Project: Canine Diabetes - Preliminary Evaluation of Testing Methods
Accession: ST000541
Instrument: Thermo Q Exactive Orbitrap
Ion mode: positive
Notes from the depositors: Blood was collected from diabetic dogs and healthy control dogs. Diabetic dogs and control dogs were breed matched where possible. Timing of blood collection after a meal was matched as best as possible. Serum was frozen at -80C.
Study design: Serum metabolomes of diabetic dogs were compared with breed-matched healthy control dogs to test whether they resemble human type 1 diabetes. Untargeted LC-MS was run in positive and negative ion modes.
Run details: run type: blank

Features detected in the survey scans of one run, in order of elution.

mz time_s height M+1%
91.0055 910 1.1e5 -
351.3287 910 7.7e4 -
478.3290 910 7.2e4 -
81.5204 910 2.5e5 -
92.0064 910 1.1e5 -
112.0503 910 1.1e5 -
84.0575 910 9.0e4 -
89.0081 910 4.2e5 -
92.5031 910 2.8e5 -
113.0704 910 2.0e5 -
103.0864 910 1.9e5 -
126.1027 910 1.3e5 -
140.0816 910 1.3e5 -
128.0817 910 9.8e4 -
193.5037 910 6.6e4 -
91.0083 910 3.2e5 -
420.7469 910 1.1e5 -
196.4935 910 8.8e4 -
101.0115 910 8.2e4 -
84.0576 911 1.1e5 -
89.0080 911 4.3e5 -
125.0959 911 4.4e5 -
90.5258 911 3.1e5 -
443.2392 911 3.0e5 29
143.1063 911 1.4e5 -
403.2471 911 1.1e5 -
111.9865 911 1.0e5 -
421.2542 911 7.2e4 -
279.1582 912 2.0e5 17
438.2840 912 2.3e5 27
110.9901 912 2.7e5 -
128.1180 912 1.6e5 -
126.1028 912 1.5e5 -
128.0818 912 9.7e4 -
92.0063 913 1.4e5 -
89.0081 913 4.4e5 -
91.0083 913 2.7e5 -
81.5204 913 2.4e5 -
438.3783 913 9.3e4 -
433.7630 914 3.3e5 -
754.5361 914 3.6e5 -
429.2601 914 3.4e5 27
424.3045 914 1.7e5 29
111.9879 914 8.7e4 -
85.0759 914 3.1e5 -
111.0535 914 2.1e5 -
149.0228 914 1.9e5 -
84.0575 914 1.1e5 -
89.5066 915 4.8e5 -
113.0705 915 2.5e5 -
70.9910 915 1.7e5 -
128.0819 915 1.0e5 -
92.5031 915 3.0e5 -
89.0081 915 4.2e5 -
81.5204 916 2.6e5 -
84.0575 916 1.0e5 -
114.5178 916 7.5e4 -
378.3333 916 9.0e4 -
357.3546 916 6.5e4 -
128.1180 916 1.3e5 -
126.1026 916 1.3e5 -
111.9860 916 1.1e5 -
101.0345 916 9.2e4 -
89.0080 917 4.1e5 -
92.5031 917 2.6e5 -
356.3511 917 2.5e5 -
434.2618 917 1.4e5 -
101.0596 917 6.5e4 -
91.0084 917 3.0e5 -
111.1424 917 8.8e4 -
110.0232 918 2.5e5 -
89.0080 918 4.3e5 -
70.9910 918 1.6e5 -
81.5204 918 2.6e5 -
130.5332 918 7.9e4 -
114.5180 918 7.3e4 -
104.1068 918 6.9e4 -
407.7476 918 6.8e4 -
420.7502 919 7.6e4 -
84.0576 919 1.1e5 -
110.8969 919 7.5e4 -
394.3519 919 1.4e5 -
101.0114 919 7.0e4 -
89.0081 920 4.5e5 -
755.5396 920 1.7e5 -
140.0817 920 9.9e4 -
74.0600 920 3.3e5 -
84.0576 921 1.0e5 -
103.0864 921 2.9e5 -
128.1180 921 2.1e5 -
113.0705 921 3.2e5 -
78.9987 921 7.5e4 -
338.3406 921 1.8e5 25
94.0400 921 6.6e4 -
356.3512 922 2.5e5 30
70.9910 922 1.6e5 -
114.5179 922 7.8e4 -
89.5066 922 4.8e5 -
678.5059 922 1.4e5 -
89.0081 922 4.6e5 -
109.0225 922 3.2e5 -
110.9890 922 3.0e5 -
111.0539 922 1.4e5 -
111.9864 922 1.2e5 -
378.3331 922 8.1e4 -
352.3203 922 7.4e4 -
131.4939 922 6.7e4 -
103.0865 922 3.8e5 -
97.0760 922 3.5e5 -
110.0233 922 2.6e5 -
87.0916 922 1.4e5 -
128.0818 922 1.3e5 -
101.0344 922 1.2e5 -
142.0974 922 7.1e4 -
113.0705 922 3.7e5 -
128.1180 922 2.6e5 -
126.1025 922 2.3e5 -
140.0816 922 1.9e5 -
112.0866 922 1.1e5 -
115.0863 922 7.3e4 -
153.1133 922 6.8e4 -
92.5031 923 2.8e5 -
110.8968 923 7.6e4 -
81.5204 923 2.7e5 -
111.1420 923 9.1e4 -
111.1440 923 8.8e4 -
184.4851 924 7.7e4 -
114.5179 924 7.2e4 -
70.9909 925 1.5e5 -
350.3254 925 1.7e5 -
355.2811 925 1.0e5 -
91.0082 925 3.9e5 -
93.5030 925 7.8e4 -
333.2989 925 7.4e4 -
432.2632 925 7.2e4 -
128.0817 925 8.8e4 -
103.0864 926 1.6e5 -
87.0916 926 7.8e4 -
70.9909 926 1.7e5 -
84.0575 926 9.8e4 -
85.0760 926 4.7e5 -
113.0704 927 3.1e5 -
92.5031 927 2.3e5 -
128.1180 927 2.2e5 -
126.1025 927 1.7e5 -
140.0816 927 1.7e5 -
112.0865 927 1.1e5 -
151.0973 927 9.3e4 -
91.0083 927 3.2e5 -
857.5868 927 1.5e5 -
84.0575 927 1.0e5 -
110.0234 927 2.6e5 -
92.5031 928 2.6e5 -
434.7617 928 1.5e5 -
110.8966 928 1.2e5 -
434.2617 928 1.5e5 -
111.1423 928 1.4e5 -
429.2600 928 1.4e5 -
78.9987 928 9.0e4 -
149.0229 928 1.8e5 -
279.1582 928 1.8e5 21
407.2780 928 1.6e5 32
113.0705 928 1.5e5 -
856.5832 929 2.5e5 -
103.0864 929 1.4e5 -
84.0576 929 1.0e5 -
70.9910 929 1.6e5 -
92.0062 929 1.1e5 -
110.9000 929 7.4e4 -
89.0081 929 4.6e5 -
89.5066 929 4.6e5 -
91.0080 930 2.9e5 -
111.0536 930 2.0e5 -
110.9896 930 2.9e5 -
114.5181 930 9.0e4 -
445.7636 930 7.3e4 -
92.0062 930 1.0e5 -
81.5204 930 1.9e5 -
184.4852 930 6.6e4 -
112.0505 931 1.1e5 -
123.0797 931 1.0e5 -
442.4067 931 1.0e5 -
420.7453 932 7.8e4 -
91.0083 932 3.3e5 -
766.5732 932 6.7e4 -
89.0081 933 4.2e5 -
103.0865 933 3.5e5 -
126.1025 933 2.0e5 -
140.0816 933 1.6e5 -
87.0916 933 1.3e5 -
153.1132 933 9.8e4 -
115.0863 933 8.6e4 -
142.0975 933 7.9e4 -
101.0344 933 6.7e4 -
156.0764 933 6.6e4 -
91.0083 933 3.1e5 -
128.1180 933 2.7e5 -
128.0818 933 1.6e5 -
112.0866 933 1.3e5 -
733.5550 933 8.1e4 -
115.0502 933 7.1e4 -
822.6000 933 7.6e4 -
89.5066 934 4.5e5 -
92.5031 934 3.0e5 -
111.0506 934 2.9e5 -
81.5204 934 2.4e5 -
434.2617 934 1.6e5 -
74.0600 934 3.4e5 -
111.0546 934 1.2e5 -
286.9055 934 9.8e4 -
420.7493 934 7.2e4 57
84.0576 934 1.1e5 -
81.5204 935 2.2e5 -
70.9910 935 1.6e5 -
111.9866 935 1.1e5 -
89.5066 935 4.6e5 -
91.0083 935 3.4e5 -
128.1180 935 1.6e5 -
93.5030 935 8.2e4 -
89.0081 936 4.4e5 -
311.2936 936 1.1e5 18
108.0227 936 8.9e4 -
111.1421 936 1.3e5 -
93.5029 936 6.8e4 -
97.0759 936 2.6e5 -
110.8967 936 1.4e5 -
81.5204 937 2.2e5 -
434.2616 937 1.5e5 -
111.1441 937 9.1e4 -
110.8997 937 8.7e4 -
81.5204 938 2.1e5 -
111.0537 938 1.8e5 -
111.1416 938 7.0e4 -
113.0705 939 3.6e5 -
126.1026 939 1.6e5 -
87.0916 939 1.3e5 -
112.0865 939 1.2e5 -
110.8974 939 8.4e4 -
138.5411 939 7.9e4 -
160.9825 939 1.6e5 -
84.0576 939 1.0e5 -
89.5066 939 4.4e5 -
131.5734 939 6.6e4 -
113.0705 940 2.9e5 -
520.1384 940 1.0e5 -
521.1368 940 8.3e4 -
433.2585 940 7.8e4 -
371.1001 940 3.5e5 33
223.0628 940 9.1e4 -
537.1480 940 7.9e4 -
190.0711 940 6.6e4 -
91.0083 940 3.2e5 -
74.0600 940 3.1e5 -
559.1299 940 2.1e5 49
93.5030 940 1.0e5 -
99.0135 940 6.9e4 -
519.1380 940 2.0e5 -
557.1732 940 1.3e5 40
422.2644 940 6.8e4 -
89.0081 940 4.6e5 -
81.5204 940 2.0e5 -
103.0864 940 1.8e5 -
92.0063 940 1.2e5 -
110.8967 940 6.7e4 -
924.2676 941 7.6e4 -
111.1425 941 9.8e4 -
92.0061 941 1.0e5 -
196.4935 942 7.4e4 -
89.5066 942 4.6e5 -
70.9910 942 1.9e5 -
128.1180 942 4.3e5 -
87.0916 942 2.4e5 -
112.0865 942 1.9e5 -
121.0508 942 1.2e5 -
130.0972 942 1.0e5 -
131.0815 942 9.7e4 -
133.0756 942 9.4e4 -
139.0975 942 7.6e4 -
96.0554 942 7.2e4 -
92.0062 943 8.7e4 -
81.0447 943 4.2e5 -
110.9887 943 2.9e5 -
98.0711 943 1.2e5 -
123.0794 943 1.2e5 -
111.9852 943 1.1e5 -
99.0916 943 7.7e4 -
284.9101 943 2.2e5 -
101.0344 943 1.2e5 -
389.2676 943 1.2e5 -
114.5179 943 7.9e4 -
131.0815 943 6.6e4 -
89.0080 943 4.6e5 -
84.0576 943 1.1e5 -
429.2610 943 7.5e4 25
98.5151 943 7.4e4 -
110.8973 943 7.2e4 -
207.5010 943 6.8e4 -
111.0509 944 3.1e5 -
131.5728 944 6.7e4 -
161.9803 944 6.6e4 -
91.0083 944 3.5e5 -
128.0818 944 1.7e5 -
142.0974 944 1.5e5 -
92.0063 944 1.1e5 -
115.0862 944 1.0e5 -
130.0348 944 7.8e4 -
104.0301 944 7.5e4 -
115.0501 944 7.2e4 -
128.1180 944 3.2e5 -
92.5031 944 2.9e5 -
235.2050 944 8.6e4 -
126.1025 944 2.4e5 -
140.0816 944 2.1e5 -
153.1133 944 1.0e5 -
156.0764 944 6.9e4 -
89.0081 945 4.0e5 -
93.5030 945 8.7e4 -
111.1425 945 6.5e4 -
766.5725 946 6.8e4 -
98.9608 946 6.7e4 -
270.2783 946 2.2e5 23
858.5938 946 8.3e4 -
792.5892 946 7.8e4 -
131.0224 946 7.1e4 -
418.7416 946 6.5e4 -
91.0083 946 3.5e5 -
103.0864 946 3.3e5 -
142.5260 946 8.5e4 -
92.5031 947 3.1e5 -
126.1025 947 1.5e5 -
140.0816 947 1.3e5 -
114.5178 947 7.0e4 -
184.4851 947 6.5e4 -
813.6111 947 3.2e5 37
367.1880 947 1.8e5 22
925.2683 947 6.5e4 -
452.2391 947 2.5e5 -
109.1013 947 1.0e5 -
89.0081 948 4.4e5 -
405.2625 948 3.0e5 29
149.0228 948 9.3e4 -
140.0679 948 2.5e5 -
81.5203 948 1.8e5 -
453.2420 948 7.3e4 -
127.1115 948 4.9e5 9
258.9109 948 9.0e4 -
445.7639 948 6.8e4 -
422.2891 948 4.9e5 30
427.2442 948 3.8e5 30
110.9892 948 2.8e5 -
100.0138 948 1.8e5 -
111.9863 948 1.1e5 -
70.9909 949 1.7e5 -
114.5178 949 8.9e4 -
256.9152 949 2.1e5 -
768.5927 949 1.6e5 -
87.0916 950 2.2e5 -
89.5066 950 4.3e5 -
81.5204 950 2.1e5 -
70.9910 950 1.8e5 -
92.0059 951 9.7e4 -
194.1172 951 8.6e4 -
422.7621 951 6.6e4 61
113.0705 951 4.5e5 -
126.1025 951 2.2e5 -
128.0818 951 1.8e5 -
101.0344 951 1.1e5 -
704.5196 951 9.6e4 -
156.0763 951 7.5e4 -
115.0502 951 7.1e4 -
111.9866 952 1.2e5 -
119.0816 952 1.2e5 -
89.5066 952 4.5e5 -
78.9987 952 1.1e5 -
81.5204 952 2.0e5 -
70.9910 952 1.5e5 -
108.0684 952 7.9e4 -
111.1425 952 1.1e5 -
436.2303 953 2.1e5 20
110.8998 953 7.2e4 -
699.5987 953 7.0e4 27
420.7482 953 6.7e4 -
115.9639 953 6.7e4 -
113.0705 953 4.4e5 -
103.0864 953 4.0e5 -
140.0816 953 1.5e5 -
153.1133 953 8.4e4 -
101.0344 953 8.4e4 -
131.0815 953 7.4e4 -
87.0916 953 1.7e5 -
111.9868 953 1.1e5 -
99.0916 953 7.5e4 -
114.5181 953 9.4e4 -
89.5065 954 4.2e5 -
133.0757 954 7.5e4 -
110.9890 955 3.0e5 -
70.9910 955 1.7e5 -
111.9864 955 1.1e5 -
92.0063 955 1.3e5 -
101.0114 955 7.2e4 -
